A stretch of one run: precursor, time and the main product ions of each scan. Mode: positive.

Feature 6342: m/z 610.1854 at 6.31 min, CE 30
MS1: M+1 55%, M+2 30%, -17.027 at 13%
355.0718,100|285.0103,73|73.0471,48|299.0626,46|239.0960,38|91.0577,38|221.0853,23|114.0738,20|418.9965,20|356.0728,17|167.0564,17|497.2728,16|149.0454,16|344.9781,15

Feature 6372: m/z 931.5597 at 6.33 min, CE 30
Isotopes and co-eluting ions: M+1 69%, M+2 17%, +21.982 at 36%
565.2462,100|566.2524,80|593.2411,28|653.2615,24|621.2360,24|567.2564,13|561.2133,11|517.2245,11|622.2436,10|247.1448,10|625.2679,9|594.2426,9|635.2552,8|394.2143,7

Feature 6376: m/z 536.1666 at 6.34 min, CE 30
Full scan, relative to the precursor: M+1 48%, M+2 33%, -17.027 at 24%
299.0625,100|167.0559,28|344.9774,24|149.0453,23|281.0517,22|415.0379,17|300.0630,16|359.0297,13|91.0576,12|73.0470,10|190.0719,9|114.0735,9|239.0957,8|367.9929,7

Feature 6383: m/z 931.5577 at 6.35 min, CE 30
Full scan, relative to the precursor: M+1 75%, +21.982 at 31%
565.2465,100|566.2526,88|593.2409,30|653.2609,27|621.2363,24|567.2529,15|517.2251,13|594.2466,10|622.2415,10|561.2162,9|394.2140,8|625.2659,8|579.2250,7|247.1454,7

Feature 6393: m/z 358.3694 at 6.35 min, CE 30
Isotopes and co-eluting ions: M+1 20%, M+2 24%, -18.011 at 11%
358.3692,100|340.3572,5|106.0870,2|88.0761,2|184.0739,2|123.8698,2|163.9831,1|341.3629,1|324.1365,1

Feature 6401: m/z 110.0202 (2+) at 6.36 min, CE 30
110.0203,100|87.0042,65|98.5122,60|89.5069,57|77.9989,29|113.9639,20|154.9906,13|131.9746,11|99.5124,10|86.5058,7|98.0140,7|88.0044,6|89.0085,5|99.0137,5

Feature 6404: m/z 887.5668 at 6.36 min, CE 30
609.2690,100|548.2392,91|608.2603,85|591.2619,60|549.2456,52|607.2541,47|547.2347,43|247.1449,41|531.2410,39|219.1500,26|120.0811,24|559.2344,20|610.2752,18|394.2136,18

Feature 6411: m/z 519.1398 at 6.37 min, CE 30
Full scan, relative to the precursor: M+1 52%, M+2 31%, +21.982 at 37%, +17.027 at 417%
299.0626,100|167.0558,30|114.0736,25|344.9772,23|149.0453,22|281.0515,21|300.0631,18|91.0576,18|190.0721,16|367.9933,14|322.0784,11|359.0304,11|239.0956,10|73.0470,10

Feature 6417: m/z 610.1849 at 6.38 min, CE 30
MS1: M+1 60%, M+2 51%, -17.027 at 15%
355.0709,100|285.0108,81|73.0470,50|299.0614,45|239.0957,37|91.0576,28|221.0854,26|497.2698,24|149.0464,20|356.0696,19|167.0563,18|418.9963,17|114.0739,15|344.9775,14

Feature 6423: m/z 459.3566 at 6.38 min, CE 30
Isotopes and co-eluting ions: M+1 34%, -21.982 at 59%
459.3567,100|51.0408,4|51.0167,1|51.0381,1|120.0826,1

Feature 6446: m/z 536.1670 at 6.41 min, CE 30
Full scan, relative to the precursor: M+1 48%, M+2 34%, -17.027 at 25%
299.0625,100|167.0559,29|149.0452,24|344.9773,23|281.0518,22|300.0628,18|415.0375,15|359.0291,14|91.0576,12|73.0470,10|239.0958,10|190.0719,8|114.0736,7|367.9933,7

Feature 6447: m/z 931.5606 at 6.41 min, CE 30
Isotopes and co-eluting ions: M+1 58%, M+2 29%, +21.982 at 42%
565.2460,100|566.2524,81|593.2405,30|653.2629,25|621.2349,23|567.2576,12|561.2140,11|594.2466,10|517.2261,9|622.2410,9|654.2719,8|625.2679,7|620.2296,7|635.2524,6

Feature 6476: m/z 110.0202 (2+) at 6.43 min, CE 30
87.0042,100|110.0203,100|98.5122,82|89.5069,74|77.9989,43|113.9639,30|154.9906,14|131.9745,14|99.5124,10|86.5058,8|99.0135,7|98.0139,7|88.0044,7|89.0084,6

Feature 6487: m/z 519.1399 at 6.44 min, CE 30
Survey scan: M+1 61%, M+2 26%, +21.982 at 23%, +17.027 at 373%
299.0625,100|149.0454,35|167.0561,28|73.0470,23|344.9781,22|281.0513,21|91.0576,18|300.0630,17|359.0302,12|114.0740,11|345.9774,9|190.0721,7|221.0860,7|239.0951,7

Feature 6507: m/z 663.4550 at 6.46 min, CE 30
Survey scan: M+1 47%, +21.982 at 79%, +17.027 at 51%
496.2705,100|440.2078,36|495.2671,36|497.2735,35|439.2044,20|552.3337,19|86.0966,11|441.2105,10|553.3358,9|384.1454,7|383.1417,5|551.3304,4|393.3497,3|498.2759,2

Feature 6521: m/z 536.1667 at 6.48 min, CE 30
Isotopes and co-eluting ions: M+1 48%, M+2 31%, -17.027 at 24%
299.0627,100|167.0559,27|344.9774,26|149.0453,26|281.0518,23|300.0633,18|415.0385,15|359.0297,14|73.0471,12|91.0576,11|239.0959,10|223.0642,7|190.0724,7|322.0783,7

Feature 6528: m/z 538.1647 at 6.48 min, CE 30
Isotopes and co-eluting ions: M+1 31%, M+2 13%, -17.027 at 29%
282.2795,100|299.0625,77|300.0631,62|301.0609,60|149.0454,40|167.0557,31|73.0470,24|281.0523,22|346.9733,21|283.2838,19|345.9785,19|283.0507,16|91.0575,16|281.2974,15

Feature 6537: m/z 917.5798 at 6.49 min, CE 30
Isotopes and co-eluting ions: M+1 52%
579.2609,100|565.2457,78|636.4711,61|607.2567,61|639.2811,57|552.2744,44|580.2659,44|317.2099,39|503.2462,38|606.2481,25|521.2563,24|635.4675,24|551.2655,24|547.2336,23

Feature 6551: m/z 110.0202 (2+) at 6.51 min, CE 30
87.0042,100|110.0203,76|98.5122,75|89.5069,70|77.9989,50|113.9639,34|131.9745,14|154.9906,11|86.5058,7|99.5124,6|90.0083,6|99.0136,6|98.0140,6|87.5055,5

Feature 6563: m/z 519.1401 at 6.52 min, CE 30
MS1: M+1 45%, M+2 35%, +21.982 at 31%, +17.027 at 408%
299.0630,100|149.0450,34|167.0561,32|344.9774,29|281.0519,28|73.0469,25|300.0630,17|91.0575,15|239.0967,10|225.0440,10|114.0738,8|359.0299,7|345.9771,7|322.0801,7

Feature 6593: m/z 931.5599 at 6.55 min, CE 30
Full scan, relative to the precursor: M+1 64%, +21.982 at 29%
565.2461,100|566.2524,85|593.2405,32|653.2623,27|621.2357,25|567.2565,14|517.2254,11|561.2139,10|625.2672,9|594.2441,9|654.2701,8|622.2424,8|620.2289,7|635.2509,7

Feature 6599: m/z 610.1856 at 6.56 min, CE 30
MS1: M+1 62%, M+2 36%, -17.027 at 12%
355.0711,100|285.0105,77|73.0471,49|239.0962,39|299.0624,39|91.0576,28|221.0850,27|149.0455,22|497.2726,22|356.0718,21|167.0560,18|418.9958,16|114.0738,15|281.0527,12

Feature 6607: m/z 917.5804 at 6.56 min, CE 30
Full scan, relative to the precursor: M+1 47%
579.2611,100|565.2459,72|607.2567,62|639.2819,58|636.4702,45|580.2659,40|552.2742,38|503.2449,34|317.2099,28|606.2503,28|547.2329,25|521.2549,23|637.4730,19|551.2631,18

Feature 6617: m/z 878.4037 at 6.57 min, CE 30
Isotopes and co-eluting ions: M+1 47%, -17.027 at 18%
155.0707,100|184.0738,66|286.9907,10|685.4342,8|241.1080,7|156.0745,5|173.0819,5|217.0709,4|109.1018,4|259.1191,3|135.1178,2|95.0859,2|121.1016,2|647.8634,2

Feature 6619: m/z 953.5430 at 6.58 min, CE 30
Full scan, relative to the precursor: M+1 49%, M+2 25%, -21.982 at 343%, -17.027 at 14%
587.2276,100|643.2178,87|588.2344,65|675.2440,53|615.2234,35|571.2327,31|515.2053,27|601.2079,21|644.2225,21|616.2290,12|676.2472,12|597.2137,11|589.2336,11|647.2471,10

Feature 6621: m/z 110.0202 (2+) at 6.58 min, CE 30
87.0042,100|98.5122,71|89.5069,63|110.0203,62|77.9989,48|113.9639,31|131.9745,13|154.9906,9|99.0137,7|86.5057,6|87.5054,5|99.5124,5|90.0085,5|98.0140,4

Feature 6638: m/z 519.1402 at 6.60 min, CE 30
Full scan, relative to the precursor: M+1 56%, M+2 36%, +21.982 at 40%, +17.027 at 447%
299.0626,100|149.0453,37|73.0471,31|344.9775,30|167.0562,29|281.0522,28|300.0632,20|91.0577,16|225.0447,10|359.0293,10|221.0856,10|239.0967,9|114.0739,8|326.9678,7

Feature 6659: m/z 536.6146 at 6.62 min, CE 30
299.0627,100|536.6144,77|149.0454,30|167.0560,27|344.9776,26|281.0518,23|300.0634,21|282.2801,15|73.0470,15|415.0382,13|359.0294,12|91.0577,11|239.0956,9|190.0719,7

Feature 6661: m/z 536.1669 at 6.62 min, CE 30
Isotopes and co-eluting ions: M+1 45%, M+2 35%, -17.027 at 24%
299.0627,100|167.0560,27|149.0453,27|344.9775,25|281.0519,23|300.0629,16|415.0384,16|359.0299,13|73.0470,13|91.0576,11|239.0960,8|190.0721,8|322.0789,7|223.0644,6

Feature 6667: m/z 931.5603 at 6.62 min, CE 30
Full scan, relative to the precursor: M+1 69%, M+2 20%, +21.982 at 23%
565.2458,100|566.2524,85|593.2407,32|653.2623,29|621.2354,27|567.2576,16|517.2246,13|561.2136,11|594.2452,11|622.2421,9|654.2682,8|625.2677,8|635.2534,7|579.2250,7

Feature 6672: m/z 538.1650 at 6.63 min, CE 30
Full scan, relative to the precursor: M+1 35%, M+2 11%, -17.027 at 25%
282.2797,100|299.0625,92|300.0633,79|301.0602,76|149.0451,53|167.0558,37|73.0470,28|346.9739,25|281.0514,21|91.0575,19|345.9769,19|417.0369,19|283.0497,19|281.2951,18

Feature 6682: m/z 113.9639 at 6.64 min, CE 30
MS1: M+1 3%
44.0495,100|72.0809,53|113.9641,49|72.9375,45|90.0008,40|42.0340,40|97.0650,27|86.0715,25

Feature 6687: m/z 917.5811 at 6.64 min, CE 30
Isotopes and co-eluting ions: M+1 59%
579.2621,100|565.2457,71|607.2560,57|639.2822,52|552.2744,38|580.2668,38|636.4701,36|503.2454,34|547.2360,25|606.2493,23|317.2100,22|521.2556,21|551.2632,18|566.2480,17

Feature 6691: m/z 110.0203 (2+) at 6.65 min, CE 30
87.0042,100|98.5122,65|89.5069,56|77.9989,50|110.0203,45|113.9639,30|131.9746,12|154.9906,8|87.5055,6|99.0136,5|86.5058,5|88.0044,4|99.5124,4|90.0084,4

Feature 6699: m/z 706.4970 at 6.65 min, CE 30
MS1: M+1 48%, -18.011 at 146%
495.2670,100|551.3298,58|184.0740,17|496.2699,16|439.2045,15|607.3847,10|552.3328,10|164.0936,5|89.0602,4|663.4453,2

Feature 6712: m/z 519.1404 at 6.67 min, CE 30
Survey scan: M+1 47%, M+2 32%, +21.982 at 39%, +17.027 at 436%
299.0627,100|149.0454,33|167.0562,29|344.9776,26|73.0470,23|281.0511,20|300.0630,19|91.0576,18|239.0959,10|114.0738,10|190.0719,9|359.0295,8|345.9771,7|221.0853,7

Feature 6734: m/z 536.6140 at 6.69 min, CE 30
299.0626,100|536.6138,72|149.0452,32|281.0518,26|167.0559,26|344.9773,25|300.0630,22|73.0470,18|415.0380,16|282.2800,15|359.0294,14|91.0576,10|239.0953,8|345.9775,8

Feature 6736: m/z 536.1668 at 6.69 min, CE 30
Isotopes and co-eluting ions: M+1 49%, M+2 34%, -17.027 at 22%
299.0626,100|149.0452,28|167.0560,27|344.9774,27|281.0518,26|300.0632,18|415.0381,16|359.0292,15|73.0470,14|91.0577,10|239.0958,9|223.0640,7|322.0785,6|190.0719,6

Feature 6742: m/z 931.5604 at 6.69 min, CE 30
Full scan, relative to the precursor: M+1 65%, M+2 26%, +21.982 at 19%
565.2459,100|566.2523,83|593.2407,34|653.2617,29|621.2362,26|567.2568,14|517.2243,12|561.2151,12|594.2463,11|622.2407,11|625.2672,9|620.2285,8|654.2692,8|579.2258,8

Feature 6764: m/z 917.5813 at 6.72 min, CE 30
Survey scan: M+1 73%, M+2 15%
579.2617,100|565.2462,72|607.2567,61|639.2823,55|580.2667,40|552.2743,38|503.2455,37|636.4691,34|606.2488,24|547.2344,24|317.2095,23|521.2556,22|551.2657,19|635.4651,17

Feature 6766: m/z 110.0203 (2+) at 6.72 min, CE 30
87.0042,100|98.5123,61|89.5069,55|77.9989,51|110.0203,38|113.9639,32|131.9745,12|154.9906,7|87.5055,5|86.5058,5|99.0137,5|90.0085,4|99.5124,4|88.0045,4

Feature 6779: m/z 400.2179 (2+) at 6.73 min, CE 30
184.0739,100|147.1171,97|547.2286,80|264.2689,62|296.2952,52|588.2585,44|491.1644,41|473.1586,24|548.2318,18|492.1713,18|297.3010,16|570.2522,16|514.1781,15|345.1635,13

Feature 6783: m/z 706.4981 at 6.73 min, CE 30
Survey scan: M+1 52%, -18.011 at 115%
495.2672,100|551.3301,54|496.2708,17|439.2029,16|184.0739,16|607.3917,14|552.3354,12|164.0941,4|608.3977,3|89.0600,3|81.0701,2|115.0875,2

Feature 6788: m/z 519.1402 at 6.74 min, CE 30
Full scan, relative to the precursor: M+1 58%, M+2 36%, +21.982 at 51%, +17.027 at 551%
299.0625,100|149.0454,37|344.9774,31|167.0559,28|281.0524,26|73.0470,23|300.0629,16|91.0576,15|114.0735,10|239.0960,9|359.0309,9|225.0435,8|345.9782,7|190.0720,6

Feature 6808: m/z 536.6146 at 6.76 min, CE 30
299.0625,100|536.6140,83|149.0452,30|281.0519,28|344.9774,25|167.0558,24|300.0630,23|73.0470,18|359.0290,15|415.0375,15|282.2802,11|91.0576,10|239.0957,9|190.0720,7

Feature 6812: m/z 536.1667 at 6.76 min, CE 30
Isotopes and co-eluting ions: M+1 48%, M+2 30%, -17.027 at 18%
299.0626,100|149.0452,30|344.9774,27|167.0559,26|281.0518,25|300.0628,17|415.0380,16|359.0297,16|73.0470,15|91.0576,10|239.0954,8|223.0644,6|190.0718,6|221.0849,6

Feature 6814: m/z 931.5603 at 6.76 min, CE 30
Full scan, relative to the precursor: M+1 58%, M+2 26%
565.2461,100|566.2524,85|593.2410,34|653.2625,31|621.2355,30|567.2567,14|517.2255,14|561.2156,12|594.2458,11|622.2424,11|654.2688,10|625.2669,9|620.2273,9|579.2261,8

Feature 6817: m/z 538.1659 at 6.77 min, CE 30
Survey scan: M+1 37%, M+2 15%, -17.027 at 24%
299.0624,100|300.0633,77|282.2798,73|301.0604,68|149.0452,44|167.0558,41|73.0470,26|281.0511,25|346.9760,23|345.9774,21|417.0366,20|344.9767,20|91.0575,19|282.0522,19

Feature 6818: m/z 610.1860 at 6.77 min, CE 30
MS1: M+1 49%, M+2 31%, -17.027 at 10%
355.0710,100|285.0104,73|73.0470,50|299.0627,47|239.0958,39|221.0850,32|91.0577,29|356.0712,23|149.0452,22|497.2735,20|418.9961,19|114.0738,18|441.2104,14|281.0521,14

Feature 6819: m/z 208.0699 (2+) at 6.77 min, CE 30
57.0700,100|274.0534,66|251.0373,60|165.1140,54|166.0982,26|217.9903,25|140.4991,25|194.9744,21|113.9643,19|148.0880,16|124.0872,13|275.0559,11|152.0074,11|143.0023,10

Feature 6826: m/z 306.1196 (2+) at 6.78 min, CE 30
251.0371,100|274.0532,65|149.0236,58|381.0429,53|324.9806,44|105.0337,43|335.0948,41|351.0896,38|193.9939,32|511.1779,29|205.5023,25|411.1261,24|238.9644,23|220.9534,18

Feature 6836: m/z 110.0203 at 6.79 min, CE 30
87.0042,100|77.9989,56|110.0203,32|42.0340,27|99.0137,4|88.0043,4|86.0066,4|90.0083,3|68.9935,3|96.0096,3|98.0139,2|77.0013,2

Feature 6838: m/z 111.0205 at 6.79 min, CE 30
87.0042,100|77.9989,56|42.0340,32|88.0044,13|111.0204,8|99.0136,8|90.0083,7|68.9935,4|89.0021,3|96.0096,2|78.9990,2|97.0095,2

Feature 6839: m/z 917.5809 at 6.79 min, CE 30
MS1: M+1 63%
579.2616,100|565.2462,72|607.2564,59|639.2820,54|580.2664,41|552.2739,36|503.2453,33|636.4682,24|606.2481,24|521.2553,22|547.2343,21|551.2654,21|608.2597,16|317.2093,15

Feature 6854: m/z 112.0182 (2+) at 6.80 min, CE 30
99.5124,100|88.0044,99|100.5101,56|89.0021,50|112.0182,33|90.5070,26|88.5031,23|97.0096,23|100.0121,14|98.0076,14|115.9639,14|91.5047,12|78.9991,10|133.9746,9

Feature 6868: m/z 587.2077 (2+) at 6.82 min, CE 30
313.0382,100|399.0748,81|331.0490,77|485.1130,45|417.0869,37|227.0006,32|354.0654,26|245.0122,23|571.1469,22|440.1010,18|503.1233,17|155.0704,16|314.0398,13|332.0521,12

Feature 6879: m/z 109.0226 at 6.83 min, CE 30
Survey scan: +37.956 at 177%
87.0042,100|77.9989,58|42.0340,29|86.0065,10|77.0013,5|98.0138,4|68.9935,4|109.0227,3|89.0083,3|96.0096,2

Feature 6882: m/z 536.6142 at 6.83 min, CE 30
536.6138,100|299.0625,91|149.0452,30|281.0518,27|344.9773,24|167.0558,23|300.0628,21|73.0470,18|415.0377,15|359.0297,15|282.2796,11|91.0576,9|282.0518,7|239.0953,7

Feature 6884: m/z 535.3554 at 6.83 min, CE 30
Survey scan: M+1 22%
299.0625,100|149.0453,27|344.9777,25|281.0519,25|167.0558,21|415.0378,17|73.0470,13|359.0299,12|91.0576,8|239.0956,7|333.1525,7|223.0641,6|322.0787,6|190.0724,6

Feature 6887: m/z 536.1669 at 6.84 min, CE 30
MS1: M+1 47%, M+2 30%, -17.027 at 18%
299.0625,100|149.0452,32|344.9775,27|281.0517,27|167.0560,23|300.0630,18|73.0470,17|415.0373,16|359.0294,13|239.0959,9|91.0577,9|223.0641,7|225.0433,6|221.0850,6

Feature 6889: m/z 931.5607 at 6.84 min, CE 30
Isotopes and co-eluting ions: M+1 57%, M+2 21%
565.2458,100|566.2521,83|593.2408,34|653.2620,31|621.2355,30|517.2249,15|567.2564,14|561.2144,12|622.2413,11|594.2454,10|620.2280,9|579.2255,9|625.2655,9|654.2692,8

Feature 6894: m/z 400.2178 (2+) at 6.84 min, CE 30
147.1173,100|547.2277,81|491.1662,68|184.0739,65|588.2578,50|264.2705,38|296.2959,27|116.0712,22|548.2324,22|514.1850,22|473.1575,22|148.1209,20|352.6809,15|91.0542,15

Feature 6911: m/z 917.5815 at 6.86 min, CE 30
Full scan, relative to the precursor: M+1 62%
579.2615,100|565.2460,71|607.2562,60|639.2822,58|552.2739,41|580.2668,39|503.2453,34|636.4695,33|606.2489,24|547.2351,23|521.2559,22|551.2650,21|317.2097,20|608.2603,16

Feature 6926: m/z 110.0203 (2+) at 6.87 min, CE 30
87.0042,100|77.9989,66|98.5122,57|89.5069,56|113.9639,35|110.0203,32|131.9745,13|87.5055,6|154.9906,6|99.0135,5|99.5124,4|68.9935,4|90.0084,4|88.0044,4

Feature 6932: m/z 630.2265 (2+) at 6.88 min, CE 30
313.0379,100|399.0750,75|331.0483,71|485.1114,49|417.0854,43|354.0659,43|227.0009,30|503.1248,23|245.0116,20|400.0802,18|440.1021,16|571.1520,15|268.0277,15|263.0217,14

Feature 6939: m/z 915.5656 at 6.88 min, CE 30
635.4662,100|549.2510,84|609.2716,82|637.2667,72|317.2096,56|577.2460,46|608.2640,36|636.4683,25|610.2758,19|550.2540,19|638.2699,18|636.2633,18|578.2481,14|599.5074,9

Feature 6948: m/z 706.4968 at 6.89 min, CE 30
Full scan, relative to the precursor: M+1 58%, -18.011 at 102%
495.2672,100|551.3299,56|496.2710,17|439.2050,16|607.3918,13|552.3332,12|184.0741,8|164.0940,3|608.3979,2

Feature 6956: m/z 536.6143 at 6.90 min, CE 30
536.6140,100|299.0626,87|149.0452,30|281.0518,25|344.9775,22|167.0559,20|300.0629,18|73.0470,15|415.0380,13|359.0295,10|282.2801,8|91.0576,8|239.0958,8|322.0786,6

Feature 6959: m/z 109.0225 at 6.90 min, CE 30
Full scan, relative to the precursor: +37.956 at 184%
87.0042,100|77.9989,61|42.0340,28|86.0066,9|77.0013,6|98.0139,4|68.9935,3|96.0095,3|109.0226,3|89.0084,2

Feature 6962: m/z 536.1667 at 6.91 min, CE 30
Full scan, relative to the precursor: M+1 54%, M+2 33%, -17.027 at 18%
299.0626,100|149.0452,26|344.9775,26|167.0559,24|281.0517,22|300.0632,17|415.0380,16|73.0470,13|359.0293,13|91.0576,10|239.0958,8|190.0718,6|322.0783,6|223.0645,6

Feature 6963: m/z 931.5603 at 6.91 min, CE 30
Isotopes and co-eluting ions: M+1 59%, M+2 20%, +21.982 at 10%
565.2459,100|566.2523,81|593.2408,34|653.2621,32|621.2357,30|517.2250,16|567.2567,13|561.2149,13|622.2415,11|594.2458,11|625.2679,9|654.2694,9|579.2252,9|620.2278,8

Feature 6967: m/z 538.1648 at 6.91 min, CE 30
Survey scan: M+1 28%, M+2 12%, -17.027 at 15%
299.0625,100|300.0632,85|282.2795,75|301.0603,69|149.0453,43|167.0559,40|281.0518,29|73.0471,28|346.9741,25|282.0524,23|345.9781,21|417.0357,20|344.9761,19|283.0508,18

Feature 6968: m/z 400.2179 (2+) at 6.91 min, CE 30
147.1171,100|547.2271,76|491.1662,50|184.0736,46|588.2567,42|264.2706,29|473.1551,28|514.1829,22|548.2327,19|148.1211,14|296.2964,14|352.6810,14|95.0859,13|611.2713,12

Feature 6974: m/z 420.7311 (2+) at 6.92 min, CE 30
147.1171,100|588.2564,87|547.2285,73|491.1652,35|589.2557,28|548.2306,27|196.9975,23|611.2748,23|570.2485,20|514.1852,17|91.0544,15|379.7047,13|148.1211,12|612.2748,12

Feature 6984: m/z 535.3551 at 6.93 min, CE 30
299.0626,100|149.0452,25|281.0517,25|344.9773,24|167.0560,22|415.0380,18|359.0296,14|73.0470,12|239.0956,9|333.1517,9|91.0576,9|335.1677,8|190.0720,6|223.0638,6

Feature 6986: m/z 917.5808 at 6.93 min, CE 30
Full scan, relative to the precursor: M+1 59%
579.2612,100|565.2457,71|607.2559,57|639.2820,55|552.2740,40|580.2662,37|503.2454,33|636.4694,30|606.2487,23|521.2557,23|547.2346,22|551.2651,20|317.2097,19|566.2485,16

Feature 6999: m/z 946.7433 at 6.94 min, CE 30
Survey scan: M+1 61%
284.2956,100|495.2672,21|551.3299,12|285.2990,11|496.2720,4|552.3334,3|607.3944,3|439.2043,3

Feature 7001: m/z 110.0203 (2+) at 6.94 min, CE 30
87.0042,100|98.5122,60|77.9989,58|89.5069,54|113.9639,33|110.0203,33|131.9745,12|154.9907,6|87.5055,5|99.5124,5|99.0136,4|86.5058,4|88.0043,4|90.0084,4

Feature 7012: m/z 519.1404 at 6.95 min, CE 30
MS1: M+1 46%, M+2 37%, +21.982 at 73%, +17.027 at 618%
299.0625,100|149.0451,30|167.0560,26|344.9760,26|73.0469,23|91.0575,20|300.0629,19|281.0510,19|114.0738,10|225.0432,7|359.0301,7|299.0200,6|282.0541,6|239.0948,6

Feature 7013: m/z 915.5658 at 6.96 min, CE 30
635.4662,100|609.2719,64|549.2511,59|637.2672,54|317.2097,51|577.2458,35|608.2645,29|636.4687,24|638.2697,15|610.2753,15|550.2545,14|636.2634,12|578.2487,10|599.5039,10

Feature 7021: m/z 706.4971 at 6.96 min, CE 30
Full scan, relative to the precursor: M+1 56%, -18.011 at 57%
495.2671,100|551.3300,55|496.2704,16|439.2044,15|607.3926,14|552.3331,12|184.0736,4|608.3973,3|164.0936,3|440.2083,2

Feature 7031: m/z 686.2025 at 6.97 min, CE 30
73.0471,100|359.0294,76|341.0226,59|221.0851,56|149.0452,53

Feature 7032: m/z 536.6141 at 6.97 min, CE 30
536.6143,100|299.0627,78|149.0452,25|281.0520,21|167.0559,19|300.0630,18|344.9775,17|73.0470,13|415.0385,11|359.0290,11|282.2797,9|91.0575,7|239.0957,6|223.0646,5

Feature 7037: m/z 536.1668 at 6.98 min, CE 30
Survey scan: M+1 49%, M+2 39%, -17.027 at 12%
299.0626,100|149.0452,34|281.0518,27|344.9776,25|167.0559,24|300.0633,18|73.0470,18|359.0294,16|415.0381,16|91.0577,9|239.0957,8|223.0644,7|190.0719,6|416.0397,6

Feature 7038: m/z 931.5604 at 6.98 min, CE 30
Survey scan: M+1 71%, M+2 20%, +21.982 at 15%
565.2460,100|566.2525,85|593.2410,34|621.2355,33|653.2623,33|517.2244,16|567.2574,15|561.2151,14|622.2411,12|594.2455,11|620.2285,10|579.2258,10|654.2682,9|625.2672,9

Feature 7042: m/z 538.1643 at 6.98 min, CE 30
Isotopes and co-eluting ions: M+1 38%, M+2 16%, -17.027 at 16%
299.0623,100|300.0631,83|301.0603,71|282.2796,62|149.0453,48|167.0559,42|73.0469,32|346.9748,25|281.0519,23|345.9780,21|417.0357,21|283.0497,20|91.0575,19|282.0525,19

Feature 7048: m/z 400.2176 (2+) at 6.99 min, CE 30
147.1172,100|547.2288,76|491.1656,50|588.2557,48|184.0739,33|473.1564,21|264.2689,20|548.2322,20|514.1820,15|570.2444,15|352.6792,15|161.1328,13|611.2719,12|589.2532,11

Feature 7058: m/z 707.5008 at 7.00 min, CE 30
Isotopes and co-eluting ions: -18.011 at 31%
495.2670,100|551.3298,62|607.3929,17|439.2045,15|496.2704,11|552.3332,8|663.4556,2

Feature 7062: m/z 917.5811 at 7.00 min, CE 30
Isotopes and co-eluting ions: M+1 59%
579.2616,100|565.2461,73|639.2822,58|607.2563,58|580.2665,39|552.2741,38|503.2457,32|636.4692,30|521.2553,24|551.2651,23|547.2355,23|606.2490,23|317.2097,18|566.2490,17

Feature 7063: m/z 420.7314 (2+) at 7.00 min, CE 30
147.1172,100|547.2283,92|588.2556,65|491.1616,35|548.2344,32|589.2562,27|611.2698,24|570.2479,17|352.6780,17|612.2740,13|473.1547,12|514.1821,12|91.0544,11|400.7185,10

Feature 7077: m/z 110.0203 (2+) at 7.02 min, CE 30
87.0042,100|77.9989,62|98.5123,60|89.5069,58|110.0203,36|113.9639,34|131.9745,13|154.9906,6|99.5124,6|87.5055,5|99.0136,5|88.0043,4|86.5058,4|90.0085,4

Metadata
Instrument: Thermo Orbitrap Exploris 120
Run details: material: sterilized milk culture; group: thermophile; strain: isolate GR1; method: positive ion mode; treatment: thermophilic isolate inoculated, 55 C for 48 hours; chromatography: Reversed phase; ACQUITY UPLC HSS T3 (150 x 2.1mm,1.8um)
Title: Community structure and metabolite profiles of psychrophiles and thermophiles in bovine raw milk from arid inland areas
